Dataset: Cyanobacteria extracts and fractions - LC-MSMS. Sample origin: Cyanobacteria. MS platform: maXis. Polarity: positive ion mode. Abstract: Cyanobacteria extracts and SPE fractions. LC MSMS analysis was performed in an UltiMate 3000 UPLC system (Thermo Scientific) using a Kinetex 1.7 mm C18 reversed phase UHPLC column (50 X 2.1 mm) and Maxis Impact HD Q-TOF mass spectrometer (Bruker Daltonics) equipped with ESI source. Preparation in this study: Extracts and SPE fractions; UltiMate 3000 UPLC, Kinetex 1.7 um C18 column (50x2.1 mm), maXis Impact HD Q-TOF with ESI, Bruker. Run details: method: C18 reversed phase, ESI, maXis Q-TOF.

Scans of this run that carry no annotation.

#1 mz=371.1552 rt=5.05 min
data <- data.frame(mz = c(73.016, 131.061, 135.057, 163.055, 207.040, 235.083, 243.922, 254.917, 267.983, 270.959, 284.997, 287.934, 288.994, 298.260, 311.937, 369.195, 369.275, 371.156),
  intensity = c(12, 6, 7, 6, 6, 6, 8, 8, 6, 7, 19, 5, 5, 6, 5, 9, 9, 100))

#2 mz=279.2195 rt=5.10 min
data <- data.frame(mz = c(67.021, 79.024, 81.040, 91.025, 93.042, 95.058, 107.061, 109.076, 121.076, 131.060, 133.077, 137.108, 145.077, 147.095, 149.111, 159.095, 173.113, 191.068),
  intensity = c(21, 24, 67, 18, 22, 100, 20, 24, 22, 16, 10, 14, 15, 9, 12, 12, 9, 10))

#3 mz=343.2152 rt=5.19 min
data <- data.frame(mz = c(91.025, 105.045, 131.061, 133.079, 145.080, 146.073, 162.070, 164.085, 174.069, 175.128, 192.082, 201.117, 298.241, 303.221, 326.242, 339.155, 341.171, 343.213),
  intensity = c(25, 45, 44, 24, 30, 45, 46, 28, 33, 39, 60, 25, 38, 37, 100, 26, 32, 31))

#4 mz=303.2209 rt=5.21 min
data <- data.frame(mz = c(79.024, 91.026, 93.042, 105.044, 107.059, 117.044, 119.061, 121.076, 129.046, 131.062, 133.077, 141.047, 143.063, 145.079, 159.096, 169.082, 201.110, 303.221),
  intensity = c(34, 89, 56, 82, 31, 89, 82, 35, 51, 98, 50, 40, 38, 100, 52, 34, 36, 38))

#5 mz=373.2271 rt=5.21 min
data <- data.frame(mz = c(81.041, 147.008, 149.111, 185.031, 209.029, 239.042, 266.990, 275.086, 284.997, 315.180, 333.199, 345.190, 351.179, 353.959, 357.148, 371.172, 371.207, 373.225),
  intensity = c(5, 5, 7, 5, 5, 4, 10, 5, 6, 5, 4, 5, 7, 7, 5, 8, 6, 100))

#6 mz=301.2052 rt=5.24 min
data <- data.frame(mz = c(91.025, 93.042, 105.043, 107.059, 117.045, 119.060, 121.076, 129.045, 131.062, 133.078, 135.094, 143.064, 145.079, 157.080, 159.096, 161.112, 173.112, 301.204),
  intensity = c(62, 46, 73, 40, 92, 72, 32, 44, 99, 38, 31, 34, 100, 33, 49, 32, 35, 45))

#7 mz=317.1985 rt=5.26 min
data <- data.frame(mz = c(91.026, 93.043, 105.044, 107.059, 119.061, 131.061, 133.077, 143.064, 145.077, 147.095, 157.079, 159.062, 159.095, 161.076, 173.110, 175.091, 199.130, 317.198),
  intensity = c(8, 6, 13, 9, 7, 15, 13, 10, 8, 8, 8, 10, 11, 7, 7, 8, 6, 100))

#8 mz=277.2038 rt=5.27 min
data <- data.frame(mz = c(79.024, 81.040, 91.026, 93.042, 95.058, 105.043, 107.059, 117.046, 119.061, 121.076, 131.062, 133.077, 135.093, 147.096, 149.111, 151.091, 235.153, 277.205),
  intensity = c(27, 29, 43, 100, 35, 41, 53, 13, 27, 26, 26, 20, 43, 16, 15, 22, 15, 26))

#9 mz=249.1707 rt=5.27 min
data <- data.frame(mz = c(79.024, 81.041, 91.025, 93.042, 95.057, 105.043, 107.059, 119.061, 121.076, 131.061, 133.078, 135.093, 145.079, 147.095, 149.074, 149.110, 213.149, 249.172),
  intensity = c(58, 19, 40, 100, 26, 49, 65, 27, 77, 28, 29, 85, 18, 28, 14, 13, 16, 22))

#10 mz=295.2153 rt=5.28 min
data <- data.frame(mz = c(79.024, 81.041, 91.026, 93.042, 95.058, 97.037, 105.044, 107.058, 109.074, 119.061, 121.076, 133.077, 135.094, 151.090, 161.112, 163.090, 179.124, 277.203),
  intensity = c(54, 42, 45, 100, 64, 29, 50, 37, 46, 35, 33, 30, 33, 89, 43, 23, 93, 26))

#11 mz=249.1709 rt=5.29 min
data <- data.frame(mz = c(67.023, 79.024, 81.040, 91.026, 93.042, 95.058, 105.043, 107.059, 108.065, 119.061, 121.077, 131.062, 133.079, 135.093, 145.079, 147.094, 163.093, 171.096),
  intensity = c(16, 58, 25, 52, 100, 39, 43, 86, 13, 40, 97, 19, 30, 62, 30, 16, 12, 16))

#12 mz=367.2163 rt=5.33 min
data <- data.frame(mz = c(105.043, 111.018, 119.061, 122.072, 131.060, 134.073, 135.056, 146.076, 165.071, 174.109, 175.118, 216.156, 288.186, 347.249, 348.253, 365.199, 365.260, 367.214),
  intensity = c(5, 5, 7, 5, 6, 6, 6, 5, 5, 5, 5, 5, 6, 60, 12, 7, 100, 6))

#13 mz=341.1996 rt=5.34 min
data <- data.frame(mz = c(91.025, 95.055, 105.006, 105.045, 110.951, 119.061, 129.045, 131.062, 141.048, 145.080, 157.080, 171.098, 223.047, 229.039, 243.073, 325.204, 339.184, 341.199),
  intensity = c(9, 4, 3, 3, 3, 3, 5, 8, 4, 6, 3, 4, 3, 3, 3, 5, 4, 100))

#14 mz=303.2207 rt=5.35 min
data <- data.frame(mz = c(79.024, 91.026, 93.042, 95.058, 105.043, 107.059, 117.045, 119.060, 129.046, 131.062, 133.078, 141.048, 143.063, 145.079, 157.080, 159.096, 173.113, 303.222),
  intensity = c(27, 73, 34, 25, 91, 23, 45, 69, 33, 100, 43, 21, 24, 72, 44, 37, 24, 23))

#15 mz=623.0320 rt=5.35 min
data <- data.frame(mz = c(269.925, 287.936, 289.931, 331.945, 351.953, 393.963, 413.970, 415.967, 455.983, 457.980, 475.990, 477.986, 478.985, 540.004, 541.008, 558.016, 623.032),
  intensity = c(3, 4, 4, 7, 6, 15, 11, 10, 14, 4, 16, 27, 4, 76, 8, 25, 100))

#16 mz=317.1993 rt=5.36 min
data <- data.frame(mz = c(79.024, 91.026, 93.042, 105.043, 107.059, 117.044, 119.060, 129.046, 131.062, 141.047, 143.063, 145.079, 151.090, 155.064, 157.080, 159.096, 169.082, 217.143),
  intensity = c(25, 66, 37, 64, 24, 76, 55, 45, 43, 44, 59, 40, 100, 24, 33, 27, 44, 30))

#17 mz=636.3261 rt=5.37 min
data <- data.frame(mz = c(244.117, 301.142, 345.170, 356.150, 371.174, 400.179, 415.201, 492.244, 493.246, 536.271, 537.274, 538.277, 580.260, 636.325),
  intensity = c(3, 3, 7, 3, 3, 4, 3, 20, 6, 100, 31, 6, 3, 11))

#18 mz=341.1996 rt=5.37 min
data <- data.frame(mz = c(91.024, 105.042, 117.045, 121.040, 123.059, 130.977, 145.084, 152.093, 159.095, 183.010, 201.021, 249.063, 271.104, 279.129, 341.199),
  intensity = c(5, 4, 8, 3, 4, 3, 5, 4, 4, 4, 5, 3, 3, 5, 100))

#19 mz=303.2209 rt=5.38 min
data <- data.frame(mz = c(79.023, 91.026, 93.042, 105.043, 107.059, 117.045, 119.060, 129.046, 131.062, 132.066, 133.077, 141.048, 143.062, 145.079, 147.094, 157.081, 159.095, 175.129),
  intensity = c(27, 69, 47, 100, 22, 51, 41, 40, 81, 22, 39, 28, 31, 65, 26, 39, 28, 22))

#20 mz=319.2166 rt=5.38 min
data <- data.frame(mz = c(91.026, 93.042, 105.044, 107.058, 117.044, 119.060, 129.046, 131.063, 133.078, 143.062, 145.079, 151.090, 155.065, 157.080, 159.096, 161.075, 169.080, 173.112),
  intensity = c(94, 55, 69, 76, 92, 72, 54, 94, 68, 47, 86, 100, 42, 73, 53, 58, 44, 43))

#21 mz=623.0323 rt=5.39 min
data <- data.frame(mz = c(289.931, 331.944, 351.951, 393.964, 413.971, 415.965, 455.983, 457.978, 475.991, 477.986, 478.985, 540.004, 541.004, 558.015, 623.032),
  intensity = c(4, 6, 7, 15, 9, 11, 14, 5, 16, 26, 3, 79, 8, 26, 100))

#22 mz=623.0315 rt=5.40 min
data <- data.frame(mz = c(269.925, 289.932, 290.916, 291.928, 331.944, 351.951, 393.964, 413.971, 415.966, 455.983, 457.978, 475.991, 477.985, 540.004, 541.008, 558.014, 623.032),
  intensity = c(4, 5, 4, 4, 10, 6, 18, 11, 12, 17, 5, 18, 31, 84, 9, 25, 100))

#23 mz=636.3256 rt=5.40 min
data <- data.frame(mz = c(193.077, 317.196, 341.197, 345.171, 367.190, 371.173, 400.178, 415.203, 492.244, 493.247, 536.272, 537.276, 538.277, 554.176, 580.267, 633.149, 634.153, 636.326),
  intensity = c(4, 3, 4, 8, 3, 3, 4, 3, 20, 5, 100, 38, 6, 7, 3, 4, 5, 15))

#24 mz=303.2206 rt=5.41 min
data <- data.frame(mz = c(79.025, 91.026, 93.042, 105.043, 117.045, 119.060, 121.077, 129.046, 131.062, 133.077, 143.062, 145.079, 147.093, 155.064, 157.081, 159.096, 171.095, 173.114),
  intensity = c(37, 64, 71, 100, 54, 56, 30, 62, 93, 52, 33, 83, 35, 29, 42, 56, 28, 37))

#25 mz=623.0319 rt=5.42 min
data <- data.frame(mz = c(269.924, 287.935, 289.932, 291.927, 331.945, 351.951, 353.948, 393.964, 413.970, 415.966, 455.983, 457.979, 475.990, 477.985, 540.004, 541.006, 558.014, 623.032),
  intensity = c(4, 4, 5, 4, 9, 7, 4, 18, 11, 12, 15, 6, 18, 33, 88, 10, 26, 100))

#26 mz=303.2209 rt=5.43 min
data <- data.frame(mz = c(91.026, 93.042, 95.058, 105.043, 107.060, 117.044, 119.061, 129.046, 131.061, 133.077, 141.046, 143.062, 145.079, 159.096, 161.111, 169.081, 175.128, 303.220),
  intensity = c(88, 61, 40, 92, 38, 55, 64, 51, 100, 62, 29, 32, 80, 54, 31, 37, 44, 48))

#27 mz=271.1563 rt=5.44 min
data <- data.frame(mz = c(91.026, 117.044, 128.038, 129.046, 131.061, 141.047, 142.054, 143.063, 145.079, 154.056, 155.064, 156.068, 157.080, 167.066, 168.072, 169.081, 183.098, 211.131),
  intensity = c(19, 34, 24, 50, 29, 88, 19, 34, 22, 32, 100, 17, 23, 30, 20, 86, 35, 37))

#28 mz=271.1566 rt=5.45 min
data <- data.frame(mz = c(91.026, 105.044, 117.045, 128.038, 129.046, 131.062, 141.047, 142.053, 143.063, 145.078, 153.049, 154.056, 155.064, 157.079, 167.065, 169.081, 183.098, 211.131),
  intensity = c(25, 18, 37, 22, 51, 40, 84, 20, 34, 18, 21, 28, 100, 20, 26, 83, 34, 33))

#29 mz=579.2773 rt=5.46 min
data <- data.frame(mz = c(309.105, 310.109, 311.109, 327.116, 328.120),
  intensity = c(100, 19, 2, 50, 9))

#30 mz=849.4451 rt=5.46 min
data <- data.frame(mz = c(309.106, 310.109, 311.111, 327.117, 328.121),
  intensity = c(100, 19, 3, 54, 11))

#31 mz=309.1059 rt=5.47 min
data <- data.frame(mz = c(104.975, 116.043, 128.039, 155.064, 160.970, 169.081, 178.982, 196.994, 205.000, 215.009, 217.038, 219.020, 223.013, 231.018, 249.028, 255.092, 273.102, 309.105),
  intensity = c(10, 10, 8, 10, 20, 8, 26, 14, 8, 8, 8, 9, 8, 13, 16, 8, 13, 100))

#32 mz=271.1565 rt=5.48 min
data <- data.frame(mz = c(91.026, 117.044, 128.038, 129.046, 131.062, 141.047, 142.054, 143.063, 145.080, 153.050, 154.057, 155.063, 156.068, 157.078, 167.065, 169.081, 183.099, 211.131),
  intensity = c(24, 37, 22, 54, 29, 82, 23, 29, 21, 23, 36, 100, 21, 21, 42, 81, 30, 33))

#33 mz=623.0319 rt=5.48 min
data <- data.frame(mz = c(287.937, 289.933, 331.944, 351.952, 353.948, 393.965, 413.970, 415.968, 455.982, 457.979, 475.990, 477.987, 540.004, 541.006, 558.016, 623.032),
  intensity = c(4, 5, 8, 5, 4, 16, 10, 11, 13, 5, 17, 28, 79, 9, 23, 100))

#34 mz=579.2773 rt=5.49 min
data <- data.frame(mz = c(309.106, 310.108, 311.120, 315.122, 327.116, 328.120, 329.129),
  intensity = c(100, 23, 16, 3, 56, 11, 5))

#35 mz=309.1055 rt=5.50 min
data <- data.frame(mz = c(70.032, 104.974, 116.044, 122.990, 137.006, 160.971, 178.983, 186.992, 196.993, 204.998, 213.008, 237.081, 249.033, 255.091, 271.092, 273.105, 291.117, 309.104),
  intensity = c(10, 18, 35, 12, 10, 24, 14, 17, 27, 10, 15, 11, 14, 18, 12, 20, 12, 100))

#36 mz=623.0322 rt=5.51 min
data <- data.frame(mz = c(289.931, 331.945, 351.952, 393.964, 413.971, 415.966, 455.983, 457.979, 475.990, 477.986, 478.981, 540.004, 541.006, 558.015, 623.032),
  intensity = c(5, 10, 7, 18, 12, 12, 16, 5, 18, 32, 4, 83, 10, 30, 100))

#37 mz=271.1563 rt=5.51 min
data <- data.frame(mz = c(91.026, 117.046, 119.062, 128.038, 129.046, 131.063, 141.048, 142.052, 143.062, 145.043, 145.080, 154.057, 155.064, 157.080, 167.064, 169.082, 183.098, 211.130),
  intensity = c(39, 43, 22, 18, 54, 40, 69, 23, 39, 22, 26, 26, 100, 30, 23, 96, 28, 26))

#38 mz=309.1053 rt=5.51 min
data <- data.frame(mz = c(104.973, 116.045, 118.989, 160.971, 173.009, 178.982, 186.984, 196.997, 215.029, 227.024, 255.092, 265.039, 269.070, 271.050, 273.103, 275.054, 291.114, 309.106),
  intensity = c(10, 26, 13, 30, 8, 20, 9, 9, 11, 9, 18, 10, 11, 10, 16, 10, 9, 100))

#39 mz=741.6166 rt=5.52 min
data <- data.frame(mz = c(116.045, 140.084, 239.081, 265.242, 299.048, 300.047, 315.122, 334.167, 336.314, 344.967, 359.018, 380.309, 381.311, 409.218, 415.033, 439.384, 440.388, 741.615),
  intensity = c(6, 1, 1, 2, 5, 1, 2, 1, 2, 1, 2, 44, 8, 2, 2, 8, 3, 100))

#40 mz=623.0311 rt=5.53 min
data <- data.frame(mz = c(289.931, 331.944, 351.950, 353.946, 393.963, 413.970, 415.967, 455.982, 457.979, 475.990, 477.987, 540.004, 541.006, 558.016, 623.032),
  intensity = c(5, 9, 7, 4, 20, 13, 12, 15, 4, 17, 31, 86, 8, 26, 100))

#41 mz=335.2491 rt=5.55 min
data <- data.frame(mz = c(81.041, 91.026, 95.021, 95.060, 109.039, 121.041, 123.055, 133.079, 135.058, 143.064, 147.095, 165.108, 166.113, 183.099, 287.123, 289.237, 317.236, 335.247),
  intensity = c(10, 9, 10, 8, 29, 10, 8, 10, 10, 9, 8, 100, 14, 7, 13, 18, 8, 12))

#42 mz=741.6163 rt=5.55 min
data <- data.frame(mz = c(116.045, 167.036, 168.083, 265.238, 299.051, 336.324, 359.023, 380.309, 381.312, 382.318, 411.086, 412.089, 439.383, 440.383, 446.075, 563.156, 564.153, 741.617),
  intensity = c(5, 2, 2, 3, 3, 2, 2, 45, 11, 2, 2, 2, 11, 4, 2, 2, 2, 100))

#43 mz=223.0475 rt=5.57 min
data <- data.frame(mz = c(73.016, 132.991, 151.002, 169.014, 178.947, 180.961, 189.004, 190.983, 191.983, 192.980, 194.976, 196.958, 207.015, 208.016, 208.995, 209.996, 210.993, 214.970),
  intensity = c(6, 2, 6, 10, 2, 2, 4, 67, 9, 5, 2, 5, 77, 14, 100, 13, 7, 4))

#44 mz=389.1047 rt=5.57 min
data <- data.frame(mz = c(149.023, 167.035, 207.015, 208.016, 209.010, 223.048, 224.048, 225.027, 226.028, 227.023, 266.987, 281.039, 282.040, 283.020, 284.998, 299.051, 300.051, 301.048),
  intensity = c(12, 10, 28, 5, 3, 44, 8, 100, 19, 10, 3, 16, 4, 6, 4, 37, 8, 5))

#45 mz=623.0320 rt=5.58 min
data <- data.frame(mz = c(289.931, 290.915, 331.945, 351.952, 393.963, 413.971, 415.966, 455.982, 457.980, 475.990, 477.985, 478.985, 540.004, 541.007, 558.015, 559.018, 623.031),
  intensity = c(5, 4, 9, 7, 14, 12, 11, 15, 5, 18, 27, 4, 82, 10, 28, 4, 100))

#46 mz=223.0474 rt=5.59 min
data <- data.frame(mz = c(73.015, 91.029, 132.989, 151.002, 169.015, 178.946, 189.002, 190.982, 191.983, 192.980, 194.977, 196.959, 207.015, 208.015, 208.995, 209.996, 210.994, 214.970),
  intensity = c(9, 5, 4, 7, 10, 5, 5, 73, 13, 6, 4, 5, 89, 13, 100, 19, 7, 5))

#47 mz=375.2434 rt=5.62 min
data <- data.frame(mz = c(93.044, 113.960, 118.990, 284.996, 286.996, 289.136, 290.139, 301.044, 307.146, 308.151, 325.159, 326.167, 341.199, 353.187, 371.202, 373.193, 373.227, 375.243),
  intensity = c(1, 1, 1, 1, 1, 20, 4, 1, 31, 3, 2, 1, 1, 1, 3, 2, 3, 100))

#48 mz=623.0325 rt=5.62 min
data <- data.frame(mz = c(287.936, 289.931, 331.944, 351.952, 393.964, 413.972, 415.966, 455.983, 457.977, 475.990, 477.986, 478.987, 540.004, 541.007, 558.014, 623.032),
  intensity = c(4, 5, 8, 7, 18, 11, 11, 15, 6, 19, 32, 4, 79, 10, 30, 100))

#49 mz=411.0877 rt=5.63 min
data <- data.frame(mz = c(86.043, 109.073, 143.064, 147.062, 205.103, 223.130, 227.024, 280.182, 289.139, 307.147, 308.150, 309.149, 339.139, 340.148, 341.195, 342.197, 371.209, 411.088),
  intensity = c(2, 2, 2, 4, 7, 3, 3, 4, 5, 10, 2, 2, 2, 2, 3, 2, 2, 100))

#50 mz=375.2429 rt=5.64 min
data <- data.frame(mz = c(286.997, 289.136, 290.139, 307.147, 308.152, 325.159, 357.234, 373.194, 373.229, 375.243),
  intensity = c(3, 70, 11, 100, 21, 10, 4, 6, 3, 63))

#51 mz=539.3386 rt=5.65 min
data <- data.frame(mz = c(289.136, 290.139, 307.147, 308.151, 309.152, 325.159),
  intensity = c(61, 12, 100, 18, 3, 7))

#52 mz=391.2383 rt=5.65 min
data <- data.frame(mz = c(149.023, 167.035, 207.016, 208.017, 223.048, 224.048, 225.027, 226.028, 227.023, 265.007, 281.040, 282.038, 283.022, 299.050, 300.050, 301.048, 307.147, 391.238),
  intensity = c(6, 5, 16, 3, 21, 5, 64, 11, 9, 2, 6, 2, 3, 18, 5, 5, 2, 100))

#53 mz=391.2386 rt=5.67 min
data <- data.frame(mz = c(149.023, 167.036, 207.015, 208.016, 209.010, 223.047, 224.049, 225.027, 226.029, 227.023, 281.040, 283.017, 289.136, 299.050, 300.052, 301.048, 307.147, 391.238),
  intensity = c(13, 12, 27, 5, 4, 39, 9, 100, 24, 12, 12, 8, 7, 35, 10, 6, 7, 29))

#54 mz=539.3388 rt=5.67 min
data <- data.frame(mz = c(289.136, 290.139, 307.148, 308.152, 325.159),
  intensity = c(57, 9, 100, 19, 5))

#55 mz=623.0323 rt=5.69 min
data <- data.frame(mz = c(269.923, 289.932, 331.944, 333.940, 351.952, 353.947, 393.964, 395.959, 413.970, 415.965, 455.983, 457.980, 475.989, 477.986, 540.004, 541.008, 558.015, 623.031),
  intensity = c(4, 6, 10, 4, 8, 4, 20, 4, 12, 11, 19, 6, 17, 34, 86, 9, 27, 100))

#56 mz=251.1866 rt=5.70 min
data <- data.frame(mz = c(67.023, 79.026, 81.040, 91.025, 93.042, 95.057, 105.044, 107.059, 109.076, 119.060, 121.076, 131.062, 135.094, 145.077, 149.073, 149.110, 159.094, 163.090),
  intensity = c(23, 28, 100, 22, 74, 79, 23, 48, 50, 13, 48, 27, 47, 18, 14, 17, 18, 11))

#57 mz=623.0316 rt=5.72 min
data <- data.frame(mz = c(289.931, 331.945, 351.951, 353.948, 393.964, 413.970, 415.968, 455.983, 457.978, 475.990, 477.986, 503.310, 540.004, 541.006, 558.015, 559.016, 623.032),
  intensity = c(6, 8, 8, 4, 18, 12, 11, 17, 6, 16, 33, 4, 85, 9, 28, 4, 100))

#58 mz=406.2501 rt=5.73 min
data <- data.frame(mz = c(70.033, 138.030, 225.027, 289.132, 307.147, 316.215, 317.217, 334.226, 335.233, 406.250),
  intensity = c(1, 2, 2, 1, 2, 8, 2, 38, 7, 100))

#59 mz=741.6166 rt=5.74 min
data <- data.frame(mz = c(116.045, 149.021, 167.034, 265.239, 281.036, 299.051, 359.020, 375.178, 380.309, 381.312, 382.315, 398.316, 406.249, 428.229, 439.383, 440.385, 623.266, 741.617),
  intensity = c(8, 2, 1, 3, 2, 3, 1, 1, 39, 10, 2, 2, 2, 2, 10, 3, 1, 100))

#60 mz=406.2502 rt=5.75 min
data <- data.frame(mz = c(70.034, 138.029, 210.056, 288.221, 316.213, 317.220, 334.225, 335.230, 336.233, 406.250),
  intensity = c(3, 3, 2, 2, 9, 2, 42, 8, 1, 100))

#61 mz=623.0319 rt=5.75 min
data <- data.frame(mz = c(289.932, 331.945, 351.951, 393.964, 413.970, 415.967, 455.982, 457.977, 475.991, 477.986, 503.312, 540.004, 541.006, 558.015, 623.032),
  intensity = c(5, 8, 7, 17, 9, 10, 14, 5, 18, 29, 4, 80, 9, 25, 100))

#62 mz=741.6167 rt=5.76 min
data <- data.frame(mz = c(116.045, 167.035, 265.239, 281.039, 299.053, 300.049, 336.314, 359.022, 380.308, 381.313, 382.311, 406.249, 407.254, 428.236, 439.384, 440.386, 739.356, 741.616),
  intensity = c(4, 1, 2, 1, 3, 2, 2, 2, 41, 11, 1, 5, 2, 1, 9, 4, 1, 100))

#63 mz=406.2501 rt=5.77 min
data <- data.frame(mz = c(70.034, 138.031, 210.057, 225.028, 288.217, 316.215, 317.215, 334.226, 335.229, 406.251),
  intensity = c(3, 1, 1, 1, 1, 10, 2, 46, 7, 100))

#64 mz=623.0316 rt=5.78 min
data <- data.frame(mz = c(289.932, 331.944, 351.951, 393.964, 395.961, 413.972, 415.967, 455.982, 457.979, 475.991, 477.986, 478.980, 503.311, 540.004, 541.006, 558.015, 623.032),
  intensity = c(4, 7, 5, 17, 4, 10, 11, 14, 5, 16, 29, 3, 5, 79, 9, 24, 100))

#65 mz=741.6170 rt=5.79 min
data <- data.frame(mz = c(116.045, 221.067, 239.082, 265.239, 282.266, 299.048, 300.050, 334.298, 359.017, 380.309, 381.312, 382.316, 398.323, 406.251, 439.386, 440.387, 623.268, 741.617),
  intensity = c(8, 2, 2, 2, 2, 4, 2, 2, 2, 38, 8, 2, 2, 2, 11, 2, 2, 100))

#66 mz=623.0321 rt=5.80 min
data <- data.frame(mz = c(289.930, 329.951, 331.945, 351.952, 353.948, 373.958, 393.963, 413.970, 415.966, 455.984, 457.979, 475.990, 477.986, 503.312, 540.005, 541.009, 558.015, 623.032),
  intensity = c(6, 4, 11, 8, 4, 4, 19, 12, 11, 17, 5, 19, 32, 4, 86, 10, 30, 100))

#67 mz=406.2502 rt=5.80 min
data <- data.frame(mz = c(70.034, 95.056, 120.055, 131.063, 133.079, 135.096, 155.064, 210.056, 221.175, 223.047, 225.024, 303.133, 307.143, 316.213, 317.217, 334.226, 335.229, 406.249),
  intensity = c(3, 2, 2, 2, 1, 2, 1, 2, 2, 3, 3, 1, 4, 13, 5, 42, 11, 100))

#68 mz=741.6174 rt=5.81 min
data <- data.frame(mz = c(70.035, 116.046, 149.022, 167.036, 265.240, 282.264, 289.991, 299.050, 334.302, 336.317, 359.016, 380.309, 381.315, 382.309, 439.385, 440.389, 623.258, 741.617),
  intensity = c(1, 6, 2, 1, 1, 1, 1, 2, 1, 1, 2, 35, 7, 1, 10, 2, 1, 100))

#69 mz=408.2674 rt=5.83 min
data <- data.frame(mz = c(69.038, 81.040, 83.056, 93.041, 95.058, 96.061, 97.073, 109.075, 121.075, 123.093, 137.075, 147.095, 188.073, 203.163, 221.174, 222.177, 334.224, 406.246),
  intensity = c(6, 20, 23, 7, 54, 6, 22, 23, 10, 6, 6, 7, 12, 7, 100, 15, 15, 31))

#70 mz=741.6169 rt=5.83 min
data <- data.frame(mz = c(116.045, 147.044, 221.065, 265.238, 299.052, 300.052, 334.300, 341.006, 351.177, 359.021, 380.309, 381.312, 398.318, 415.031, 439.387, 440.384, 739.359, 741.617),
  intensity = c(6, 1, 1, 2, 2, 2, 2, 1, 1, 2, 45, 10, 2, 1, 9, 2, 1, 100))

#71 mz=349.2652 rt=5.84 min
data <- data.frame(mz = c(91.026, 95.057, 107.060, 109.038, 123.056, 135.057, 135.093, 137.073, 151.090, 179.124, 180.127, 249.175, 275.187, 293.199, 294.202, 307.216, 331.259, 349.265),
  intensity = c(5, 11, 8, 7, 92, 9, 9, 5, 13, 53, 11, 11, 6, 80, 15, 7, 8, 100))

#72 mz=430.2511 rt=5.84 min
data <- data.frame(mz = c(95.057, 109.076, 121.077, 133.077, 135.094, 210.058, 221.175, 222.176, 276.072, 291.095, 312.223, 340.217, 356.210, 358.227, 359.231, 369.201, 387.212, 430.251),
  intensity = c(4, 2, 1, 2, 1, 2, 26, 5, 3, 3, 2, 6, 2, 56, 13, 2, 2, 100))

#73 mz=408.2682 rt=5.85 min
data <- data.frame(mz = c(81.039, 83.056, 95.022, 95.058, 96.059, 97.074, 109.075, 123.055, 123.092, 133.078, 137.070, 137.107, 188.074, 203.164, 221.173, 222.177, 334.227, 406.251),
  intensity = c(42, 25, 14, 96, 10, 28, 49, 9, 16, 19, 14, 8, 10, 11, 100, 14, 12, 20))

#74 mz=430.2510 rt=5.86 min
data <- data.frame(mz = c(95.058, 111.090, 208.040, 221.174, 222.178, 263.117, 276.072, 291.094, 311.121, 317.137, 340.214, 355.210, 356.212, 358.226, 359.229, 360.237, 369.201, 430.251),
  intensity = c(5, 3, 4, 26, 8, 4, 4, 3, 4, 4, 7, 4, 4, 61, 12, 5, 3, 100))
